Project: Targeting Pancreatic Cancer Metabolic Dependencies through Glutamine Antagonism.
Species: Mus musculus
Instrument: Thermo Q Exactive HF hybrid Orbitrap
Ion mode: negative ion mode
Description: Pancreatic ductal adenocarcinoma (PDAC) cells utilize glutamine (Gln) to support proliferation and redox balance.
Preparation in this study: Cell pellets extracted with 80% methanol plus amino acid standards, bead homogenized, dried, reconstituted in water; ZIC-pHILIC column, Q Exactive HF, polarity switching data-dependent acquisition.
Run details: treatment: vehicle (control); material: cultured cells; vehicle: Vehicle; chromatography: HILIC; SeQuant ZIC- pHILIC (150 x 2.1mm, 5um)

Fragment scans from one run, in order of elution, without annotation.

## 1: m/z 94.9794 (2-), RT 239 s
	76.969 (100)
	94.980 (58)
	78.026 (8)
	78.051 (7)
	78.040 (6)
	78.062 (4)
	78.034 (4)
	78.021 (3)
	78.046 (3)
	78.003 (3)
	78.013 (2)
	110.304 (2)
	110.314 (2)
	78.017 (2)
	78.085 (2)
	110.296 (2)
	81.929 (1)
	56.032 (1)

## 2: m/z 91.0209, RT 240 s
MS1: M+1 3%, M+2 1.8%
	74.990 (100)
	59.966 (20)
	78.027 (20)
	78.049 (17)
	78.037 (13)
	78.045 (12)
	91.021 (11)
	78.062 (9)
	75.961 (8)
	78.055 (6)
	78.009 (6)
	78.023 (5)
	78.018 (5)
	78.014 (5)
	57.048 (4)
	78.056 (3)

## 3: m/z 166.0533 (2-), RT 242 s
	166.054 (100)
	79.956 (53)
	121.938 (8)
	78.026 (8)
	121.912 (8)
	121.959 (6)
	78.052 (5)
	134.006 (4)
	121.927 (3)
	78.035 (3)
	78.040 (3)
	78.046 (3)
	121.894 (3)
	78.062 (3)
	121.979 (3)
	121.949 (2)
	110.414 (2)
	110.432 (2)

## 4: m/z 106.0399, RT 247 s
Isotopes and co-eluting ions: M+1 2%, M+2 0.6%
	106.040 (100)
	78.050 (99)
	78.025 (76)
	78.039 (75)
	78.061 (45)
	78.017 (41)
	78.012 (26)
	78.003 (22)
	78.085 (19)
	87.018 (16)
	89.115 (15)

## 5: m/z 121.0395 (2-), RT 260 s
	78.029 (100)
	78.049 (88)
	78.043 (53)
	78.038 (47)
	110.398 (35)
	78.057 (32)
	78.019 (30)
	78.062 (30)
	110.388 (28)
	110.380 (27)
	110.408 (25)
	78.011 (25)
	60.396 (22)
	77.995 (22)
	110.230 (20)
	118.817 (18)

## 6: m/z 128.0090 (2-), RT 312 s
	121.937 (100)
	121.915 (93)
	78.052 (83)
	78.027 (69)
	121.965 (68)
	78.039 (63)
	78.017 (38)
	78.033 (35)
	128.009 (34)
	121.893 (30)
	78.044 (27)
	78.062 (25)
	109.930 (25)
	78.066 (24)
	121.981 (21)
	109.939 (20)
	78.006 (19)
	78.021 (19)

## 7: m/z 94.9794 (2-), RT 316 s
	76.969 (100)
	94.980 (62)
	78.030 (6)
	78.054 (5)
	78.037 (4)
	78.063 (4)
	110.217 (4)
	78.017 (4)
	78.043 (3)
	78.048 (3)
	78.025 (2)
	69.214 (1)
	78.004 (1)
	110.209 (1)
	73.785 (1)
	89.001 (1)
	110.260 (1)
	85.879 (1)

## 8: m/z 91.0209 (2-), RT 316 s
	93.000 (100)
	74.990 (63)
	59.966 (16)
	78.029 (14)
	78.052 (13)
	78.043 (11)
	91.021 (11)
	109.838 (6)
	78.036 (6)
	78.016 (5)
	75.961 (5)
	78.058 (5)
	78.024 (5)
	78.062 (4)
	95.208 (3)
	78.011 (3)
	95.214 (2)
	98.173 (2)

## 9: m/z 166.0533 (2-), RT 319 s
	166.054 (100)
	79.956 (55)
	78.052 (6)
	121.935 (6)
	78.028 (6)
	121.956 (5)
	121.919 (5)
	78.042 (4)
	78.063 (4)
	121.893 (3)
	121.908 (3)
	78.020 (2)
	121.945 (2)
	121.978 (2)
	78.015 (2)
	110.212 (2)
	78.036 (2)
	121.986 (1)

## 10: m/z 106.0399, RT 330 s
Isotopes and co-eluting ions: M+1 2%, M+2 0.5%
	106.040 (100)
	78.050 (93)
	78.029 (78)
	78.041 (58)
	78.064 (39)
	78.054 (32)
	78.017 (32)
	78.024 (31)
	78.035 (24)
	77.993 (22)
	78.005 (20)
	78.059 (19)
	78.034 (18)
	65.014 (17)

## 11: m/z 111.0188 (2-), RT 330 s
	111.019 (100)
	121.959 (64)
	78.027 (52)
	121.932 (50)
	78.038 (46)
	78.053 (46)
	121.920 (41)
	121.943 (35)
	78.061 (32)
	121.910 (28)
	121.888 (23)
	78.016 (20)
	78.047 (19)
	128.159 (17)
	77.996 (17)
	95.241 (16)
	87.272 (14)
	121.896 (13)

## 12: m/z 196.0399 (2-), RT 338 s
	117.059 (100)
	78.030 (48)
	121.918 (46)
	121.944 (44)
	78.050 (35)
	121.965 (28)
	121.954 (24)
	121.933 (21)
	78.039 (19)
	78.022 (17)
	214.578 (17)
	78.017 (16)
	121.974 (15)
	78.061 (14)
	78.060 (14)
	110.106 (13)
	121.900 (13)
	78.066 (12)

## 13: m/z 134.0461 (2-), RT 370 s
	134.046 (100)
	107.035 (29)
	121.940 (17)
	121.956 (13)
	78.030 (12)
	121.919 (11)
	78.041 (11)
	78.049 (10)
	78.063 (9)
	92.024 (8)
	78.055 (7)
	121.908 (5)
	121.984 (5)
	121.967 (5)
	78.018 (5)
	121.896 (4)
	110.095 (4)
	78.002 (4)

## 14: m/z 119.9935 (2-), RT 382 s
	119.994 (100)
	121.936 (27)
	121.955 (25)
	78.027 (23)
	121.909 (22)
	78.051 (22)
	78.045 (21)
	76.951 (16)
	121.944 (14)
	78.041 (11)
	78.062 (10)
	121.896 (10)
	78.014 (9)
	121.921 (9)
	63.961 (8)
	109.873 (8)
	128.162 (8)
	128.150 (7)

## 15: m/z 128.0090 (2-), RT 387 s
	121.939 (100)
	128.010 (68)
	78.026 (64)
	121.964 (58)
	78.048 (54)
	121.920 (51)
	78.041 (48)
	121.908 (46)
	78.054 (41)
	78.031 (32)
	78.061 (31)
	121.890 (30)
	121.953 (29)
	121.929 (29)
	78.016 (28)
	78.036 (27)
	110.155 (27)
	121.978 (20)

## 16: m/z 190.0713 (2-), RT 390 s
	146.045 (100)
	121.935 (42)
	121.957 (38)
	102.055 (32)
	78.026 (30)
	121.916 (27)
	190.072 (20)
	78.047 (18)
	78.041 (15)
	78.053 (14)
	78.017 (12)
	78.059 (12)
	121.888 (12)
	121.979 (11)
	78.036 (9)
	78.064 (9)
	128.452 (9)
	121.966 (8)

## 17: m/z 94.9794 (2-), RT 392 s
	76.969 (100)
	94.980 (58)
	78.028 (6)
	78.050 (5)
	78.045 (4)
	78.056 (3)
	78.037 (2)
	78.061 (2)
	110.278 (2)
	78.018 (2)
	110.269 (2)
	78.042 (2)
	78.023 (2)
	78.013 (2)
	110.262 (1)
	78.086 (1)
	77.993 (1)
	59.966 (1)

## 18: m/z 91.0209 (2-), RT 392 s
	93.000 (100)
	74.990 (70)
	59.966 (16)
	78.053 (14)
	78.040 (12)
	91.021 (10)
	78.031 (9)
	78.064 (8)
	78.026 (8)
	75.961 (6)
	78.017 (6)
	109.839 (5)
	93.771 (4)
	109.831 (4)
	54.202 (4)
	95.209 (3)
	78.007 (3)
	61.814 (3)

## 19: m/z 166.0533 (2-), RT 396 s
	166.054 (100)
	79.956 (57)
	121.959 (7)
	78.029 (6)
	78.049 (6)
	78.041 (5)
	121.943 (5)
	121.931 (4)
	121.909 (3)
	121.919 (3)
	78.063 (2)
	80.964 (2)
	78.058 (2)
	78.024 (2)
	110.302 (2)
	121.976 (2)
	78.018 (2)
	77.994 (2)

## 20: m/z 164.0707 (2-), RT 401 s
	147.044 (100)
	164.071 (57)
	72.008 (21)
	121.914 (19)
	78.028 (19)
	121.945 (19)
	78.051 (18)
	121.959 (18)
	121.933 (17)
	78.044 (14)
	78.038 (11)
	78.063 (10)
	78.057 (9)
	78.018 (8)
	78.034 (8)
	121.970 (8)
	121.894 (8)
	121.983 (7)

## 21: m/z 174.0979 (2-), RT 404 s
	156.075 (100)
	174.098 (68)
	78.028 (27)
	75.012 (26)
	78.051 (25)
	121.931 (22)
	121.916 (21)
	121.943 (18)
	78.041 (17)
	121.963 (14)
	78.062 (13)
	121.953 (12)
	78.035 (9)
	121.890 (8)
	110.463 (7)
	110.477 (7)
	78.015 (7)
	121.982 (6)

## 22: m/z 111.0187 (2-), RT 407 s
	111.019 (100)
	121.912 (10)
	78.047 (8)
	78.036 (7)
	78.029 (6)
	121.949 (6)
	121.928 (6)
	121.961 (6)
	121.939 (4)
	78.015 (4)
	78.057 (4)
	78.023 (4)
	121.980 (4)
	78.063 (3)
	121.888 (3)
	121.969 (3)
	93.770 (3)
	78.001 (2)

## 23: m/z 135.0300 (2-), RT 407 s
	92.024 (100)
	135.030 (80)
	121.936 (20)
	78.038 (13)
	121.956 (13)
	121.910 (12)
	65.013 (11)
	78.049 (11)
	78.025 (8)
	109.995 (7)
	78.064 (6)
	78.031 (6)
	121.947 (5)
	78.044 (5)
	78.054 (5)
	121.927 (5)
	128.297 (4)
	121.968 (4)

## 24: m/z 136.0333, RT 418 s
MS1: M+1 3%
	93.027 (100)
	136.035 (99)
	78.050 (54)
	121.932 (50)
	78.039 (47)
	121.953 (44)
	78.025 (38)
	121.918 (37)
	92.024 (35)
	121.892 (25)
	78.018 (24)
	93.021 (22)
	78.060 (22)
	121.973 (15)
	121.906 (14)
	78.005 (13)
	78.054 (11)
	68.042 (9)

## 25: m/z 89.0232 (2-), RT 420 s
	89.023 (100)
	78.026 (23)
	78.037 (18)
	78.052 (18)
	78.060 (12)
	78.015 (12)
	78.047 (8)
	78.032 (7)
	93.770 (6)
	78.084 (6)
	71.012 (5)
	82.111 (4)
	55.649 (4)
	83.670 (4)
	80.673 (4)

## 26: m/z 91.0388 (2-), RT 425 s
	93.000 (100)
	74.990 (76)
	59.013 (21)
	78.031 (13)
	59.966 (12)
	78.039 (10)
	78.056 (9)
	78.050 (8)
	75.961 (6)
	78.044 (5)
	95.600 (4)
	78.009 (4)
	78.017 (3)
	71.013 (3)
	72.993 (3)
	52.108 (3)

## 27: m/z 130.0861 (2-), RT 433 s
	130.086 (100)
	121.935 (42)
	78.027 (34)
	121.915 (33)
	78.038 (27)
	121.945 (24)
	78.043 (22)
	78.051 (22)
	121.961 (20)
	78.017 (15)
	78.055 (13)
	121.923 (13)
	110.490 (11)
	121.970 (11)
	121.902 (11)
	78.064 (10)
	110.481 (10)
	78.032 (10)

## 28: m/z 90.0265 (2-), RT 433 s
	90.027 (100)
	78.030 (89)
	78.041 (87)
	78.048 (68)
	78.061 (61)
	78.054 (44)
	78.015 (30)
	78.020 (27)
	93.768 (26)
	95.421 (20)
	73.966 (19)
	95.412 (18)
	83.502 (18)
	58.615 (18)
	77.993 (18)
	73.272 (18)
	78.045 (17)
	84.463 (17)

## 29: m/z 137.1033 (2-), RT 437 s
	137.104 (100)
	121.959 (24)
	78.029 (24)
	78.040 (18)
	121.943 (18)
	78.045 (17)
	121.911 (17)
	78.054 (16)
	121.932 (15)
	78.018 (9)
	121.969 (9)
	121.891 (9)
	121.869 (7)
	78.007 (7)
	110.463 (7)
	93.771 (6)
	78.062 (6)
	121.984 (6)

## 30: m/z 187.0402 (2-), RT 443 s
	121.935 (100)
	121.913 (95)
	121.959 (85)
	78.040 (61)
	187.042 (52)
	78.030 (49)
	78.052 (42)
	78.024 (39)
	78.059 (38)
	78.047 (34)
	78.014 (32)
	121.948 (30)
	121.983 (28)
	121.904 (27)
	110.267 (25)
	128.608 (23)
	121.974 (20)
	128.618 (20)

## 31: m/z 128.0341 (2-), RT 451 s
	128.034 (100)
	121.937 (40)
	121.959 (32)
	78.051 (31)
	78.038 (23)
	78.030 (18)
	121.909 (15)
	121.893 (13)
	78.044 (11)
	78.025 (11)
	78.061 (10)
	121.920 (10)
	110.358 (9)
	78.016 (9)
	110.349 (8)
	121.980 (8)
	110.340 (8)
	121.946 (8)

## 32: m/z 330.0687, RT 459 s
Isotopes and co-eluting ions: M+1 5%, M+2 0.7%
	61.987 (100)
	121.939 (70)
	121.917 (68)
	78.027 (56)
	121.955 (51)
	78.038 (49)
	78.053 (41)
	78.044 (38)
	78.061 (21)
	215.030 (21)
	121.982 (20)
	121.947 (19)
	121.966 (18)
	182.193 (17)
	121.894 (14)
	182.177 (14)
	86.947 (11)
	62.051 (9)

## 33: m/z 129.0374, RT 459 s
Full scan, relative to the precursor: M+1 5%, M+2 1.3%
	121.936 (100)
	129.038 (97)
	78.051 (89)
	121.914 (82)
	78.026 (67)
	121.963 (57)
	78.037 (47)
	121.891 (33)
	78.016 (29)
	78.043 (27)
	78.032 (25)
	78.060 (25)
	109.917 (23)
	121.978 (22)
	109.909 (19)
	78.064 (19)
	68.995 (19)
	78.056 (16)

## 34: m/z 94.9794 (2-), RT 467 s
	76.969 (100)
	94.980 (61)
	78.050 (5)
	78.042 (3)
	78.026 (3)
	78.063 (2)
	78.032 (2)
	78.045 (2)
	78.058 (2)
	78.016 (2)
	78.021 (2)
	110.339 (1)

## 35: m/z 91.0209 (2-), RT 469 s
	93.000 (100)
	74.990 (70)
	78.053 (15)
	59.966 (15)
	78.031 (12)
	78.044 (10)
	78.036 (9)
	91.021 (8)
	75.961 (7)
	78.024 (7)
	78.063 (6)
	78.038 (4)
	78.006 (3)
	78.019 (3)
	78.088 (3)
	95.817 (3)
	66.034 (3)
	60.543 (3)

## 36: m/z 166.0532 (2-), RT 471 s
	166.054 (100)
	79.956 (55)
	121.936 (8)
	78.049 (8)
	78.027 (7)
	78.037 (5)
	121.906 (5)
	121.960 (5)
	78.061 (4)
	121.925 (3)
	121.916 (3)
	78.022 (3)
	121.888 (2)
	78.012 (2)
	80.964 (2)
	182.143 (2)
	78.017 (2)
	110.181 (2)

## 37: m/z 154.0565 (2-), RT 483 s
	121.935 (100)
	121.960 (99)
	121.915 (79)
	78.026 (61)
	78.049 (60)
	78.042 (45)
	78.017 (41)
	78.062 (41)
	78.032 (35)
	78.055 (34)
	121.984 (31)
	78.037 (29)
	154.057 (28)
	110.181 (26)
	110.191 (25)
	78.007 (22)
	128.512 (21)
	128.524 (19)

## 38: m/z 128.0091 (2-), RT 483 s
	121.933 (100)
	121.917 (86)
	78.049 (79)
	78.029 (78)
	121.954 (73)
	78.037 (59)
	128.009 (55)
	78.016 (52)
	121.891 (41)
	110.131 (40)
	78.060 (35)
	121.906 (30)
	110.139 (29)
	78.024 (28)
	121.976 (28)
	78.064 (24)
	121.985 (20)
	82.028 (19)

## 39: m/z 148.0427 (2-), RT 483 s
	121.941 (100)
	78.052 (87)
	78.041 (72)
	121.964 (69)
	78.031 (61)
	121.913 (59)
	78.063 (34)
	121.924 (32)
	78.017 (27)
	109.868 (23)
	109.875 (22)
	121.895 (21)
	95.239 (20)
	121.954 (19)
	78.047 (19)
	128.148 (17)
	162.260 (16)
	128.157 (16)

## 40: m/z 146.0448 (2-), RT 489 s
	74.024 (100)
	84.044 (41)
	98.024 (32)
	121.935 (26)
	116.034 (20)
	121.955 (19)
	78.030 (18)
	78.054 (16)
	78.047 (16)
	146.045 (14)
	78.064 (11)
	78.022 (11)
	121.920 (11)
	104.034 (11)
	70.029 (10)
	78.038 (10)
	121.945 (9)
	121.966 (9)

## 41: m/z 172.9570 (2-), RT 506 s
	154.947 (100)
	172.957 (14)
	121.940 (12)
	121.960 (9)
	78.051 (7)
	78.040 (6)
	76.969 (5)
	121.913 (5)
	78.033 (4)
	78.027 (4)
	121.971 (3)
	78.057 (3)
	110.085 (3)
	78.067 (3)
	78.019 (3)
	128.407 (2)
	110.096 (2)
	181.988 (2)

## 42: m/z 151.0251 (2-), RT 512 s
	151.025 (100)
	108.019 (36)
	78.053 (5)
	78.032 (5)
	121.947 (4)
	121.917 (4)
	121.961 (4)
	126.030 (4)
	78.041 (4)
	121.937 (3)
	121.928 (2)
	78.046 (2)
	121.971 (2)
	78.022 (2)
	121.899 (2)
	78.058 (2)
	78.036 (2)
	78.066 (1)

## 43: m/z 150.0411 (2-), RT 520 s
	133.015 (100)
	150.041 (45)
	66.009 (14)
	121.962 (14)
	78.030 (14)
	126.030 (14)
	121.946 (13)
	78.041 (12)
	121.935 (11)
	78.047 (10)
	78.056 (9)
	121.923 (8)
	78.051 (7)
	121.912 (6)
	78.064 (6)
	78.019 (5)
	110.180 (5)
	121.973 (4)

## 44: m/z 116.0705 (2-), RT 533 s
	116.071 (100)
	78.028 (81)
	121.960 (76)
	121.912 (73)
	121.933 (69)
	78.039 (66)
	78.052 (62)
	78.044 (39)
	121.944 (37)
	121.892 (32)
	78.057 (28)
	78.018 (26)
	121.968 (26)
	78.065 (25)
	78.061 (21)
	128.577 (18)
	100.339 (15)
	121.984 (15)

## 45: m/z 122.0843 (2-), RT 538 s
	122.084 (100)
	78.033 (41)
	78.055 (31)
	78.040 (24)
	78.050 (23)
	78.020 (20)
	78.027 (19)
	78.046 (18)
	78.065 (17)
	110.174 (14)
	78.060 (11)
	128.499 (10)
	89.626 (9)
	128.510 (9)
	124.637 (9)
	118.300 (9)
	86.671 (9)
	77.727 (9)

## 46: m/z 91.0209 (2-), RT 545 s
	93.000 (100)
	74.990 (75)
	59.966 (16)
	78.049 (14)
	78.039 (11)
	78.059 (9)
	78.024 (9)
	78.031 (9)
	91.021 (8)
	78.018 (7)
	78.065 (6)
	75.961 (6)
	78.043 (5)
	78.004 (4)
	77.995 (3)
	75.810 (3)
	78.010 (3)
	54.207 (2)

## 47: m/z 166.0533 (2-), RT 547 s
	166.054 (100)
	79.956 (54)
	121.940 (8)
	78.029 (7)
	121.963 (6)
	78.049 (5)
	121.910 (5)
	78.037 (3)
	80.964 (3)
	121.922 (3)
	78.043 (3)
	121.948 (2)
	121.945 (2)
	78.019 (2)
	110.172 (2)
	78.061 (2)
	121.929 (2)
	121.894 (2)

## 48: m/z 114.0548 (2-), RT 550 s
	114.055 (100)
	78.052 (36)
	78.031 (32)
	121.934 (31)
	121.964 (28)
	78.043 (20)
	121.922 (20)
	121.945 (17)
	121.911 (16)
	78.019 (13)
	121.954 (13)
	78.037 (12)
	78.062 (11)
	121.982 (11)
	110.099 (9)
	128.420 (9)
	121.898 (9)
	78.026 (8)

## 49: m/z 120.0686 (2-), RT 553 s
	120.069 (100)
	78.053 (48)
	78.030 (40)
	121.944 (40)
	121.913 (33)
	78.040 (28)
	121.933 (21)
	121.957 (21)
	78.064 (20)
	121.967 (14)
	121.981 (13)
	121.895 (13)
	121.924 (12)
	78.015 (10)
	78.025 (10)
	110.283 (9)
	78.020 (9)
	95.609 (9)

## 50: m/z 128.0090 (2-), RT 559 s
	121.938 (100)
	128.009 (87)
	78.029 (83)
	78.053 (75)
	121.960 (71)
	78.042 (54)
	121.911 (50)
	78.063 (39)
	121.895 (33)
	78.015 (29)
	121.979 (27)
	121.921 (27)
	78.020 (25)
	78.037 (25)
	110.066 (23)
	110.050 (20)
	110.058 (19)
	121.851 (16)

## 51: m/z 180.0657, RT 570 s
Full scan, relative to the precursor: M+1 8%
	180.066 (100)
	163.039 (65)
	119.049 (31)
	93.034 (14)
	72.008 (14)
	78.052 (8)
	121.943 (8)
	78.028 (7)
	121.958 (6)
	121.911 (6)
	78.038 (5)
	121.922 (4)
	78.017 (4)
	78.064 (3)
	121.983 (3)
	78.044 (3)
	121.932 (3)
	74.024 (3)

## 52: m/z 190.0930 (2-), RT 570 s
	190.093 (100)
	172.070 (56)
	127.076 (27)
	99.054 (13)
	75.012 (13)
	121.942 (11)
	121.921 (10)
	78.052 (8)
	78.032 (7)
	121.959 (7)
	78.057 (6)
	78.043 (6)
	121.969 (6)
	121.951 (5)
	78.065 (4)
	78.027 (4)
	78.016 (3)
	121.985 (3)

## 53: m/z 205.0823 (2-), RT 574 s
	131.045 (100)
	161.056 (41)
	121.941 (33)
	78.052 (31)
	78.031 (27)
	121.912 (24)
	121.965 (20)
	78.040 (19)
	205.083 (18)
	74.023 (18)
	78.064 (14)
	78.016 (14)
	121.922 (12)
	78.025 (12)
	121.894 (11)
	121.954 (10)
	214.297 (10)
	121.931 (10)

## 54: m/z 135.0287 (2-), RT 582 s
	75.008 (100)
	121.939 (65)
	135.029 (57)
	78.032 (54)
	121.923 (49)
	121.960 (48)
	78.047 (42)
	121.952 (39)
	78.057 (35)
	78.040 (32)
	78.051 (27)
	78.018 (24)
	127.971 (22)
	78.067 (21)
	109.719 (21)
	78.014 (21)
	121.897 (21)
	109.712 (18)

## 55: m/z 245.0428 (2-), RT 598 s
	245.043 (100)
	78.958 (72)
	152.995 (67)
	171.006 (26)
	121.934 (11)
	121.955 (9)
	78.030 (7)
	78.047 (6)
	121.920 (6)
	121.909 (5)
	78.037 (4)
	129.103 (4)
	78.017 (4)
	96.969 (4)
	78.053 (4)
	78.063 (3)
	121.894 (3)
	222.468 (3)

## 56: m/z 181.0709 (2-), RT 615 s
	181.071 (100)
	71.013 (44)
	101.023 (42)
	59.013 (39)
	121.962 (24)
	121.945 (19)
	78.032 (19)
	78.042 (18)
	73.028 (15)
	89.023 (15)
	121.934 (14)
	78.051 (11)
	121.926 (11)
	78.056 (11)
	121.913 (10)
	110.336 (10)
	121.905 (10)
	163.061 (10)

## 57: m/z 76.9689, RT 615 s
	76.969 (100)
	59.966 (4)
	61.963 (1)

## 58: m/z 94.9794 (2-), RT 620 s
	76.969 (100)
	94.980 (57)
	78.050 (3)
	78.027 (3)
	78.063 (1)
	78.043 (1)
	78.018 (1)
	110.415 (1)
	78.033 (1)
	78.038 (1)

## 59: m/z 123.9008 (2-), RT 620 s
	123.901 (100)
	121.958 (28)
	121.914 (26)
	121.933 (23)
	78.049 (19)
	78.027 (16)
	78.062 (13)
	121.944 (12)
	78.042 (12)
	78.046 (12)
	78.055 (12)
	78.017 (11)
	128.303 (10)
	78.032 (9)
	78.038 (9)
	109.999 (8)
	121.895 (8)
	128.315 (8)

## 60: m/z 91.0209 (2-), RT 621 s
	93.000 (100)
	74.990 (72)
	59.966 (14)
	78.042 (13)
	78.054 (11)
	91.021 (10)
	78.047 (10)
	78.033 (10)
	75.961 (7)
	78.059 (6)
	78.028 (6)
	78.066 (4)
	78.019 (4)
	78.024 (3)
	95.468 (3)
	71.778 (2)
	59.110 (2)
	51.799 (2)
